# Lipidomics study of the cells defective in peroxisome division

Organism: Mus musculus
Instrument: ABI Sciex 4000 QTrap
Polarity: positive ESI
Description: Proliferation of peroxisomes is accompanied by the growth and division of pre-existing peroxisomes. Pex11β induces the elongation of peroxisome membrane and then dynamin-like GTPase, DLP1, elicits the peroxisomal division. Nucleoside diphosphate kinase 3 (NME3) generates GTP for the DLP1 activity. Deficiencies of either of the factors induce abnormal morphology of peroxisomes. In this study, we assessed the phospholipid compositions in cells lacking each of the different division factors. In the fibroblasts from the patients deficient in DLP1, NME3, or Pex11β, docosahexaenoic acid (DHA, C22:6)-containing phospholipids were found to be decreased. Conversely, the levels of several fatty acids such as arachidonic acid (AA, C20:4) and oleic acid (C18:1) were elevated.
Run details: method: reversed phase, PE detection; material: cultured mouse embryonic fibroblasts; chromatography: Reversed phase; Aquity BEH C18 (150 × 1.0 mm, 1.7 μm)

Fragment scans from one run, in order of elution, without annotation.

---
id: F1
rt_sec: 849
mzs: [479.9]
intensities: [100.0]

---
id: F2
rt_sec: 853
mzs: [408.4,423.7,430.3,439.9,440.4,453.5,453.8,454.4,467.3,468.1,502.3,524.8,799.8]
intensities: [33.3,33.3,33.3,66.7,33.3,100.0,33.3,66.7,33.3,33.3,100.0,33.3,33.3]

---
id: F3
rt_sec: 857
mzs: [465.5,539.6,562.4]
intensities: [100.0,100.0,100.0]

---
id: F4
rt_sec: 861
mzs: [409.5,439.4,439.7,440.3,440.5,453.2,453.4,453.6,453.9,454.2,454.5,454.8,455.1,504.2,514.0,515.2,639.0,699.8]
intensities: [50.0,25.0,25.0,25.0,25.0,75.0,25.0,50.0,75.0,50.0,100.0,50.0,25.0,25.0,25.0,25.0,25.0,25.0]

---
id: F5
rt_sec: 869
mzs: [408.9,439.6,440.0,440.9,453.5,453.8,454.0,454.3,454.6,455.0,455.5,458.3,467.5,467.7,468.5,483.2,486.1,487.1]
intensities: [25.0,25.0,25.0,25.0,25.0,75.0,100.0,50.0,25.0,50.0,25.0,25.0,50.0,25.0,25.0,25.0,25.0,25.0]

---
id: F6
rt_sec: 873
mzs: [464.1,533.1,731.6]
intensities: [100.0,100.0,100.0]

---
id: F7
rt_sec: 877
mzs: [409.3,410.9,425.3,425.8,439.5,440.5,453.4,453.7,453.9,454.1,454.3,455.0,455.4,467.5,485.9,514.3,692.5]
intensities: [33.3,33.3,33.3,33.3,33.3,33.3,66.7,66.7,33.3,33.3,100.0,33.3,33.3,33.3,33.3,33.3,33.3]

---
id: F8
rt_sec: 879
mzs: [437.2,449.5,533.5,865.1]
intensities: [100.0,100.0,100.0,100.0]

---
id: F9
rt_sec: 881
mzs: [454.0,564.1,654.8]
intensities: [100.0,100.0,100.0]

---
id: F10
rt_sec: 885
mzs: [408.6,411.6,439.4,439.6,440.3,453.1,453.7,453.9,454.1,454.4,454.6,468.6,486.4,513.6,514.1,544.1,691.9,692.1]
intensities: [20.0,20.0,20.0,20.0,60.0,20.0,40.0,40.0,100.0,20.0,20.0,20.0,40.0,20.0,20.0,20.0,20.0,20.0]

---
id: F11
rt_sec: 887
mzs: [436.5,626.0]
intensities: [50.0,100.0]

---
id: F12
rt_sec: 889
mzs: [407.5,436.0,539.8,676.3,709.1]
intensities: [100.0,100.0,100.0,100.0,100.0]
